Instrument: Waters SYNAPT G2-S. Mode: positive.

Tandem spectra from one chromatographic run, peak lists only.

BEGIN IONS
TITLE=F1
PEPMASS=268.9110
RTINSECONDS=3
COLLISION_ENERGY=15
60.9411 31
80.9749 29
94.0657 31
117.9375 29
137.9047 49
140.8781 28
140.9819 39
156.0417 44
167.9045 43
172.8628 33
192.8725 57
210.8800 100
212.8711 30
246.9032 31
END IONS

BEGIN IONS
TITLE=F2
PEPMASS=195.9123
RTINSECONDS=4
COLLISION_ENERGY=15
116.9805 62
120.9546 100
121.1327 52
123.8977 41
126.9720 49
127.9961 32
138.9563 68
138.9622 52
140.9590 28
147.1488 79
156.9760 34
163.9624 100
179.9106 31
180.0778 48
END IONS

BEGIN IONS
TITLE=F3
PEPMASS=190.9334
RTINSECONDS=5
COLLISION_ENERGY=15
96.9594 37
107.0494 14
116.9314 26
131.9076 21
132.9049 93
135.0435 20
137.0318 17
144.0791 26
145.0339 54
148.0662 22
150.9153 100
151.9525 14
168.9264 22
175.9199 30
END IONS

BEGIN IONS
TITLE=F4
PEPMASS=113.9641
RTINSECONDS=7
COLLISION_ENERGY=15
50.1999 87
57.8097 74
62.8333 57
66.1621 54
69.3242 94
76.2969 63
86.4121 41
90.5241 90
91.9726 76
92.9541 59
96.3867 100
105.7959 70
105.8151 50
112.0201 72
END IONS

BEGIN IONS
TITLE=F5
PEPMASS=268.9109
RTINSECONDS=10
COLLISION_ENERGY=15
138.1017 22
139.8690 27
155.8597 32
161.1140 20
189.7997 23
190.8505 27
192.8735 31
192.9141 23
210.8808 100
210.8859 20
212.8748 23
212.8810 24
218.8674 23
219.8759 24
END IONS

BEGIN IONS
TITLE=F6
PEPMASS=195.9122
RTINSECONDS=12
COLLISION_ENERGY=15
72.9385 62
120.9559 60
122.8707 73
134.8966 50
138.9496 63
140.9155 63
158.9597 100
END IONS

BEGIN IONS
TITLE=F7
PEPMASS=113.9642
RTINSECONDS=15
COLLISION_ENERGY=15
50.0201 37
58.0092 21
69.9917 68
77.8998 100
82.9535 82
93.9512 30
98.1190 34
99.1194 54
101.9418 42
106.0312 31
END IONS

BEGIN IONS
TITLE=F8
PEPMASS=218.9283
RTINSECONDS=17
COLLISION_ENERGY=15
116.9295 18
119.0847 20
130.9003 20
130.9503 37
131.9006 40
133.9129 17
140.9611 100
142.0655 18
148.9331 19
150.9160 17
165.0710 22
187.0148 94
204.8322 30
214.8278 23
END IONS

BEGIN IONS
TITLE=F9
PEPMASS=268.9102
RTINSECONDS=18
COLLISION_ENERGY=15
99.8853 39
132.9030 47
151.9663 49
152.0029 38
152.8987 67
155.8563 71
171.0157 38
181.8774 43
183.9640 47
209.8842 41
210.8775 100
210.9003 59
236.2373 58
251.9040 87
END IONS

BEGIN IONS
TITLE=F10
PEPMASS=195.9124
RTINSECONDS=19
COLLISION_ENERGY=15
55.9343 27
72.9385 26
120.9549 48
132.9033 24
133.9169 54
135.9543 62
138.9177 15
139.9096 100
140.9536 24
156.9644 19
END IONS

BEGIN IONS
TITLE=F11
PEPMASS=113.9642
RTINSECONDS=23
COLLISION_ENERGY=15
54.1566 45
56.4209 33
60.2588 77
64.5235 53
67.6090 100
75.1739 56
79.1193 40
79.7887 52
80.3936 36
87.0089 35
88.0194 31
100.7939 41
106.5241 34
108.6096 58
END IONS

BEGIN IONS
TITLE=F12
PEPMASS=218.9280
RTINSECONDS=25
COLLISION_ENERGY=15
133.9055 53
133.9109 100
136.9321 51
141.9213 59
142.0975 39
151.9223 77
163.9122 90
165.0704 39
169.9364 57
191.0022 79
192.8795 90
195.9769 66
200.9202 44
204.8333 40
END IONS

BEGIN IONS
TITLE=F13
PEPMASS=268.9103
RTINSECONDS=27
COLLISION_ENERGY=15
56.9188 52
77.9774 40
122.0992 45
131.0205 54
132.9048 90
155.8572 46
155.8640 39
158.8892 49
192.8706 100
193.8676 68
210.8768 57
210.8842 54
212.8821 55
228.8932 54
END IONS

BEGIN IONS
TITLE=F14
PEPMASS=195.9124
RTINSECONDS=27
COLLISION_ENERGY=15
90.9463 33
104.9582 67
116.9314 43
117.9340 100
125.9759 41
138.9496 33
140.9491 57
156.9740 52
163.9668 46
173.0618 70
END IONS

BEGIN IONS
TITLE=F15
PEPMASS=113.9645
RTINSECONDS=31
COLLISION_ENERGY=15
50.9862 50
64.0644 40
71.0049 100
96.1306 54
107.0699 42
107.8625 26
END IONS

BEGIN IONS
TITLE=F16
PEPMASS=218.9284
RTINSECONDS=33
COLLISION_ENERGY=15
72.9390 93
117.0735 91
133.9140 57
136.9351 100
143.0703 50
150.9153 76
151.9219 74
162.0369 54
165.0694 65
168.9256 57
177.0443 69
178.8961 83
189.0712 59
197.8883 69
END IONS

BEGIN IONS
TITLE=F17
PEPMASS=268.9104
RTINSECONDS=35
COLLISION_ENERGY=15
93.9766 52
110.9434 91
137.8697 53
148.9202 84
155.8614 94
157.0531 52
160.9628 100
162.0414 59
175.9027 55
182.9368 71
197.0670 57
214.0051 100
246.9013 66
254.1534 53
END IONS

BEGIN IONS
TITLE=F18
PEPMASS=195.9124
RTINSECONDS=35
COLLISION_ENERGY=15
51.9199 22
109.9718 42
115.0548 28
120.9541 58
121.9548 21
138.9677 21
140.9564 24
148.9491 22
156.9610 29
158.9096 26
162.9208 38
165.0682 44
183.0867 59
193.0937 100
END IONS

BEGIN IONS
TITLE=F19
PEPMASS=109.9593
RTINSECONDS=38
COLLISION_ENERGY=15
50.3545 24
52.3026 21
52.6808 36
53.4394 23
53.5714 40
54.1933 47
64.8580 61
65.5412 21
73.5164 100
75.7271 25
80.1784 21
90.7871 46
92.7608 39
105.6164 21
END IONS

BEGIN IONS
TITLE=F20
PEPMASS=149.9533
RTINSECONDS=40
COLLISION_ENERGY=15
55.1682 60
58.3089 25
83.8457 100
END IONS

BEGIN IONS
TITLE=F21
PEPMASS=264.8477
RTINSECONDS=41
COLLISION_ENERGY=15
122.0764 66
229.1397 100
241.1060 62
245.7442 55
END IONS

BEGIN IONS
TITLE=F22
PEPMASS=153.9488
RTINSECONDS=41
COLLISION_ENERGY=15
66.0341 21
80.9214 17
93.0456 72
110.0716 100
END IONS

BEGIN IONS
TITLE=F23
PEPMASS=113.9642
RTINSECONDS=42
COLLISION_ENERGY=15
84.1206 100
END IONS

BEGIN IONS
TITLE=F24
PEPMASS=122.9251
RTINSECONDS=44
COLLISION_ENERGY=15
50.2197 24
51.4463 63
93.3400 31
100.8919 39
108.0141 100
115.0718 36
END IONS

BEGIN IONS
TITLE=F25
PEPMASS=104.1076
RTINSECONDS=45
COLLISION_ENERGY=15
65.9950 5
69.1541 6
101.2529 12
104.1051 32
104.1098 100
END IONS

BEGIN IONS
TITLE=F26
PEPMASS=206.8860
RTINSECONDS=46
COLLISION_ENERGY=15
84.0838 62
134.5347 31
146.0743 93
150.9361 100
184.6613 76
END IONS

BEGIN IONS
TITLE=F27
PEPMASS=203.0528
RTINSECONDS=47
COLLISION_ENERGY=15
70.0657 83
83.0371 73
96.0437 65
98.0625 98
99.0432 48
122.8751 52
128.0703 62
136.1395 67
138.0526 79
144.0632 62
144.0688 98
189.0524 100
194.1869 54
203.0503 52
END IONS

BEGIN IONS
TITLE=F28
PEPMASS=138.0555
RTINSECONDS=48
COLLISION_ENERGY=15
68.0491 27
82.0642 42
94.0635 37
96.0452 78
125.9465 38
138.0567 100
END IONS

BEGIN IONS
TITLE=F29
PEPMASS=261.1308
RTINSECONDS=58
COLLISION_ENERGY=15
90.9039 24
98.9737 15
110.9756 18
131.8975 15
133.9131 12
137.0471 13
139.9663 12
144.9066 12
148.9064 20
154.9414 25
170.9179 13
207.2205 19
213.0538 20
261.1311 100
END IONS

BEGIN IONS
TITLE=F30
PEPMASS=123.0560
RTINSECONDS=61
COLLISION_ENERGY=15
78.0344 10
80.0507 32
98.0582 5
123.0563 100
END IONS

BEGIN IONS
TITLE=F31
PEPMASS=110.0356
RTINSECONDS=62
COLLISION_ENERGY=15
96.0084 100
END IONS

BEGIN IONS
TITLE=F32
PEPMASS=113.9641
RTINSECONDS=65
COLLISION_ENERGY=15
58.4846 93
110.2544 100
END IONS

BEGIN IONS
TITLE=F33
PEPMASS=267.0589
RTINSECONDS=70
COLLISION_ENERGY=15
97.9919 97
118.9193 97
133.9107 68
136.9695 77
137.0463 100
138.0520 76
140.0729 62
155.8597 59
166.9532 95
167.9159 69
174.9923 71
180.9722 80
190.9914 94
226.8790 68
END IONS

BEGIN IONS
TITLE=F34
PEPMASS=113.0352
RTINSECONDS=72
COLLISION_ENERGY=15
105.1279 100
113.0366 74
END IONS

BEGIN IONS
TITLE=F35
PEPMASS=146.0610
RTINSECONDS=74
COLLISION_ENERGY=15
77.0404 12
91.0559 100
118.0662 61
119.0516 22
END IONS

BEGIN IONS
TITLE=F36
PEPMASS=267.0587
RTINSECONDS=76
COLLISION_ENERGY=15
94.1267 54
110.9767 57
128.8957 54
132.9019 59
136.0628 51
137.0446 49
137.9871 100
149.9095 47
166.9309 49
208.8855 54
209.8957 56
222.1914 59
231.1764 47
250.9685 72
END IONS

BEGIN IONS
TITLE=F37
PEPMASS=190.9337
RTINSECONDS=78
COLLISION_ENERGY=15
99.9600 46
107.0507 33
110.9774 100
124.9581 23
130.9090 38
132.9036 12
132.9081 30
133.9055 24
134.9395 31
136.0614 30
144.9166 18
150.9155 24
160.9907 48
END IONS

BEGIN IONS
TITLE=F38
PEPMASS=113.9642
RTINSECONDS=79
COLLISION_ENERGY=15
96.0087 64
96.9620 100
END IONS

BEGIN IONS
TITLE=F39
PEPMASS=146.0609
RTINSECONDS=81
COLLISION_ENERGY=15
87.9001 100
89.9373 64
117.0599 68
130.0672 91
END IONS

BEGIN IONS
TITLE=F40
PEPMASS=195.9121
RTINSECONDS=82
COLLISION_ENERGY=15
76.9531 29
110.9768 23
114.9882 52
118.9236 25
138.9625 28
138.9701 37
147.0535 26
149.9057 99
151.9210 22
153.0690 42
156.9766 42
157.9007 32
191.1745 100
END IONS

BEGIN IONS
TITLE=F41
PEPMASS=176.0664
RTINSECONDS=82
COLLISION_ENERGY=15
55.9354 80
57.9773 52
84.0447 33
88.9554 36
89.9403 73
121.0546 36
131.0637 100
136.0180 36
END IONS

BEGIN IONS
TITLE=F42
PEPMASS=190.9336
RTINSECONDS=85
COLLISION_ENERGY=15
83.9964 83
100.9557 90
115.9634 100
116.9664 59
132.9055 41
133.0092 71
135.0436 71
136.0640 90
149.1545 59
151.9121 88
168.9239 56
168.9291 53
174.9966 71
188.8663 78
END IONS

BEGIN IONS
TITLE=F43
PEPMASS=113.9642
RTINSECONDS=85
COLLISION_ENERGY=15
62.1112 100
END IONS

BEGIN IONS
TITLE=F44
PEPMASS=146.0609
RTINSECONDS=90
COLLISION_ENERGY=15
71.9303 40
91.0529 46
91.0564 76
92.0570 67
104.0306 49
112.9548 82
117.0579 41
118.0652 100
131.9677 62
END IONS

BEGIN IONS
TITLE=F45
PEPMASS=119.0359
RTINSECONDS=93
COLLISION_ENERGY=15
96.7126 100
102.0916 100
END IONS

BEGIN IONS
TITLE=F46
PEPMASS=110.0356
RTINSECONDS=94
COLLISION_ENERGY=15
96.9620 100
END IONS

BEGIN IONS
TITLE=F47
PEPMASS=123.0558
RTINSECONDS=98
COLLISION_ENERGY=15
123.0561 100
END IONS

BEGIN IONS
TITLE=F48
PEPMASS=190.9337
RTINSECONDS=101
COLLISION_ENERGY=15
72.9376 12
117.0580 40
126.8969 18
132.0701 17
132.9051 100
134.8942 13
135.0458 48
142.9036 15
150.9145 40
150.9182 13
158.9212 37
163.9053 15
172.0684 33
173.9773 16
END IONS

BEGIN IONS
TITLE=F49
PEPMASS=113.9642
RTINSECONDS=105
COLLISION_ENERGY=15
60.6005 100
88.9719 39
END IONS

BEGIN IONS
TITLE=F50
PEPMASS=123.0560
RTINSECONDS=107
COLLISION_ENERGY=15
54.1706 93
79.5503 100
80.0483 74
82.3103 84
96.0468 72
101.7378 91
123.0540 44
END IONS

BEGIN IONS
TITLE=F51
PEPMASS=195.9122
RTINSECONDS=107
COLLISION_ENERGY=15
72.9386 32
91.0565 23
106.9537 26
106.9741 70
113.9633 43
120.9549 49
131.0045 21
134.0844 44
136.0492 100
138.9632 20
139.9630 42
156.9633 53
173.0477 23
175.0838 46
END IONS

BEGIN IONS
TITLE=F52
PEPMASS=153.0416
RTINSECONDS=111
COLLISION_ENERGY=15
74.9381 16
81.0094 50
93.0089 16
108.0200 81
110.0338 70
110.0382 15
111.0379 29
113.9636 38
127.0592 29
133.9258 20
136.0126 100
136.0178 87
137.0152 13
153.0420 20
END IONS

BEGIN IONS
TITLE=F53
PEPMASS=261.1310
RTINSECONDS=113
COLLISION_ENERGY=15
84.9601 16
110.0742 9
132.9031 20
133.9123 19
144.1025 8
150.9126 9
151.9274 9
158.0518 9
169.9347 9
174.9175 9
188.0177 9
201.0195 9
205.8417 8
261.1334 100
END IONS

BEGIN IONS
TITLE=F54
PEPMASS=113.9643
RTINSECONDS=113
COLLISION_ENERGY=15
58.6522 100
END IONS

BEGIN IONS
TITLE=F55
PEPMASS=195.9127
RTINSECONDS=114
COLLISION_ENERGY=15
96.9631 49
96.9959 100
108.0816 63
110.0818 49
113.9422 42
124.9863 61
132.9035 68
139.9459 86
139.9771 81
151.0882 100
156.0087 46
170.9127 70
176.8550 79
177.1686 60
END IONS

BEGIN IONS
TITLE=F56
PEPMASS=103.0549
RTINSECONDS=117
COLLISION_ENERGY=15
53.9647 16
68.9978 9
70.0132 32
71.9201 13
73.1040 14
74.9021 10
75.0186 20
77.0389 40
91.1004 6
92.0743 14
93.0648 5
93.8892 6
103.0548 100
END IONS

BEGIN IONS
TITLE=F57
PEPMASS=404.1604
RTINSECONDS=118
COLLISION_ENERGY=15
81.0722 15
148.0084 26
149.0099 13
164.0028 17
165.0103 21
191.9957 28
192.0586 26
207.0793 47
301.0956 20
301.1017 24
315.7159 20
317.0906 100
317.0997 48
318.0958 13
END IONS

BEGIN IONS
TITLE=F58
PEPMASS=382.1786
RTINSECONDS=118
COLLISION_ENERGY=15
73.0884 7
126.0250 38
134.0307 9
146.0499 6
162.0781 6
185.0988 100
186.0993 10
186.1031 20
188.0586 20
191.9735 21
192.0566 10
202.0510 6
252.0723 14
313.0764 6
END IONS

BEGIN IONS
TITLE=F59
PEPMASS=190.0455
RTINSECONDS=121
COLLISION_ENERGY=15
84.0434 100
107.0488 69
118.0732 49
119.0678 43
120.8537 41
129.9794 39
132.9037 54
133.0318 39
135.0413 66
135.0455 60
144.0767 82
150.9150 61
151.9938 48
153.0474 74
END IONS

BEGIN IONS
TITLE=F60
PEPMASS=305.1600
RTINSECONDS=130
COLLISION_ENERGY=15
114.1055 1
162.0538 1
167.9148 1
175.9748 1
206.9251 1
207.8797 1
209.8675 1
209.8751 2
227.8820 1
250.8993 1
262.9146 1
305.1570 100
END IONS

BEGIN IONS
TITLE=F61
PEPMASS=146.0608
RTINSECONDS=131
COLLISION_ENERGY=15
61.0306 83
90.0481 87
102.0336 65
118.0400 100
128.0662 65
END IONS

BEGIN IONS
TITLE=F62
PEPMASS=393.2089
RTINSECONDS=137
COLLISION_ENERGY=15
183.9977 1
216.0930 1
320.2544 1
326.3328 1
333.0709 1
335.0328 1
340.2068 1
376.1387 1
393.2088 100
END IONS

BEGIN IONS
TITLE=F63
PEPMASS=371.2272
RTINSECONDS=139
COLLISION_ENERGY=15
87.0553 49
112.0242 81
113.9617 46
151.0398 100
178.9905 57
206.0238 49
216.9240 46
270.8864 57
277.3036 55
289.8514 94
314.8436 62
321.1571 54
330.9320 87
346.0174 75
END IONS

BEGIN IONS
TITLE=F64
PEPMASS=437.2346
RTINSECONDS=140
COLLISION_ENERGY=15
437.2348 100
END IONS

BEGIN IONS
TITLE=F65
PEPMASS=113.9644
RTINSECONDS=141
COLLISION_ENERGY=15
50.8370 100
105.1810 67
END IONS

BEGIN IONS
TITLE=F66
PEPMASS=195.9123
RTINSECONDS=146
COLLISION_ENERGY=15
57.9323 8
72.9373 100
94.9593 9
95.0921 17
96.9618 21
98.9646 20
134.8885 13
135.9016 10
138.9533 10
138.9623 14
142.9279 9
146.8705 14
158.0717 17
END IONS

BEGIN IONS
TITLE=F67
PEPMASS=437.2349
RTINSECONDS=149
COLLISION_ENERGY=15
437.2346 100
END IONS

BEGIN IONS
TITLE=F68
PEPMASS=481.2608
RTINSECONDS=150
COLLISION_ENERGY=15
481.2605 100
END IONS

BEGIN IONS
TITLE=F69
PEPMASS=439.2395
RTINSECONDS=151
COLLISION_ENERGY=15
70.0283 26
81.0339 36
120.0567 27
141.0000 27
161.0681 34
165.0253 30
166.0441 23
192.0304 25
218.0151 42
246.8889 45
298.8997 25
347.7883 27
422.2365 29
439.2402 100
END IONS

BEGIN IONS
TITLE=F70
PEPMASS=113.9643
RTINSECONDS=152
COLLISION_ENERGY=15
79.9787 68
80.8954 26
81.8864 23
85.0093 34
85.9671 16
91.8825 33
101.9362 100
105.0589 38
105.9516 37
108.1275 21
END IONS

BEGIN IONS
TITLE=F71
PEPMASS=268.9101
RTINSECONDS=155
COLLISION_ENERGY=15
70.0680 48
72.9385 78
107.0621 58
121.9950 56
133.9068 50
147.0122 100
151.9299 89
155.8607 61
164.0394 48
173.8720 56
184.1101 58
185.8846 59
188.8642 47
252.0669 70
END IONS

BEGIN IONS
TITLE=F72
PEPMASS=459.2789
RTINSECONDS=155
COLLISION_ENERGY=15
89.0596 88
141.9818 64
144.9588 54
182.1153 61
188.0990 64
207.8814 60
208.8374 61
235.0674 100
269.8630 57
280.8140 84
377.7021 84
379.7710 76
402.7636 61
434.1642 55
END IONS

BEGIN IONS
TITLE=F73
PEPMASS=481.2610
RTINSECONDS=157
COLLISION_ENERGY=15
481.2607 100
END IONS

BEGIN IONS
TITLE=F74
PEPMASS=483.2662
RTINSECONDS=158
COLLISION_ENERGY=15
120.0825 4
130.0533 3
147.0572 3
282.9512 4
284.2814 10
335.0819 3
341.4074 3
347.8523 4
355.0964 3
358.7696 3
376.7914 3
378.0865 4
418.2097 3
483.2669 100
END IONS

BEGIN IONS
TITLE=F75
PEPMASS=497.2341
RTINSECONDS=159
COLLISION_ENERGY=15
70.0649 13
115.0866 12
143.0395 17
177.0264 13
185.0210 14
333.8766 15
353.7210 12
373.7176 21
379.7437 21
403.3272 14
406.0415 16
428.7525 14
435.0082 15
497.2366 100
END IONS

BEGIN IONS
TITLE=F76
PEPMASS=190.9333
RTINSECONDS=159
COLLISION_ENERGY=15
83.0796 45
107.9597 68
132.9058 80
133.0791 48
135.0453 100
148.0874 35
END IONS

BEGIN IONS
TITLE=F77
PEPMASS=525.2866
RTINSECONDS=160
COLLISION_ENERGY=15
525.2867 100
END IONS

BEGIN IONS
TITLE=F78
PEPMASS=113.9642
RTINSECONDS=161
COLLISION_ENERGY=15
55.9804 100
66.6610 68
END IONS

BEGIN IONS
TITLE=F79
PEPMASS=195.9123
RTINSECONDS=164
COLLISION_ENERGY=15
87.9455 44
92.0568 44
100.9594 32
117.9331 48
138.1058 50
138.9530 54
138.9638 100
139.8668 32
149.0727 34
152.1429 80
153.9118 94
159.0899 72
165.0767 82
170.0730 58
END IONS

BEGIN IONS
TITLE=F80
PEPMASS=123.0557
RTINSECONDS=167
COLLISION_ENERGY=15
123.0572 100
123.1233 66
END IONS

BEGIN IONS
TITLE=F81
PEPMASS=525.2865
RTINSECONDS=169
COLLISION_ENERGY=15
81.9117 1
134.8955 1
229.9144 1
261.7610 1
261.7954 1
371.9948 1
384.2672 1
398.6807 1
399.3339 1
403.2021 1
403.2129 1
469.2780 2
504.2303 1
525.2859 100
END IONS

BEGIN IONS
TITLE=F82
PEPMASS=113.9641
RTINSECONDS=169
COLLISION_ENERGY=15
86.1602 100
95.4986 64
END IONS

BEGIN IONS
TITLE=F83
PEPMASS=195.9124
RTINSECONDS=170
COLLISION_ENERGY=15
72.9384 38
89.9430 28
107.9522 55
113.9657 52
115.9654 37
116.9786 30
124.8945 45
138.9656 100
158.9610 50
181.0622 78
189.8706 32
END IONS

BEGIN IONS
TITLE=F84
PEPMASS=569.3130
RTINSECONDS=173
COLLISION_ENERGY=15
569.3131 100
END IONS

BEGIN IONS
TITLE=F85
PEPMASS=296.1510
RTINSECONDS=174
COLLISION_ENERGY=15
84.0830 59
96.9403 60
97.9937 74
111.0447 100
140.9110 93
159.9532 67
167.0823 84
170.9815 60
190.8708 66
197.1339 66
210.8819 84
211.1208 71
255.7578 71
292.8204 74
END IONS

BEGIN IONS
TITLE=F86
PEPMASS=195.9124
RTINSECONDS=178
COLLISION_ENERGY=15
72.9398 72
84.9610 48
90.9483 72
96.9608 48
113.9398 59
113.9632 71
120.9511 69
128.0624 52
143.9961 59
146.8876 76
166.9918 100
END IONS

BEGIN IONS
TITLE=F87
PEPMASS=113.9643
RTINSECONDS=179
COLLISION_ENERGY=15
95.2991 62
103.6191 100
END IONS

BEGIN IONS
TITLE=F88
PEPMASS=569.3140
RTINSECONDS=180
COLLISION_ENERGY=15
232.0027 1
279.1865 1
334.9568 2
347.7515 1
364.6563 1
385.2729 2
414.8590 1
425.3492 1
432.7653 1
461.0781 1
536.9147 1
537.1262 1
562.6583 2
569.3141 100
END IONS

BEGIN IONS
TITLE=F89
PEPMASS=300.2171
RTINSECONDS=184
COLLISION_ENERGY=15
117.0686 60
128.8702 74
144.8619 100
156.8696 75
156.8888 53
176.0430 62
181.8642 62
189.8668 72
190.8751 81
204.8382 49
208.0959 58
237.8153 100
242.9320 53
255.1620 75
END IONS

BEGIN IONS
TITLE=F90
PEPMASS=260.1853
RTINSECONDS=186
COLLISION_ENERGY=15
67.9373 43
94.0592 94
133.9132 100
136.9035 48
148.0053 36
149.9304 54
150.9478 50
151.9236 68
160.8961 90
167.9393 39
174.9064 54
179.9751 38
196.2006 78
218.9404 88
END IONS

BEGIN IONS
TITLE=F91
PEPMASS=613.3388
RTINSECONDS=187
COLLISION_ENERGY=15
613.3389 100
END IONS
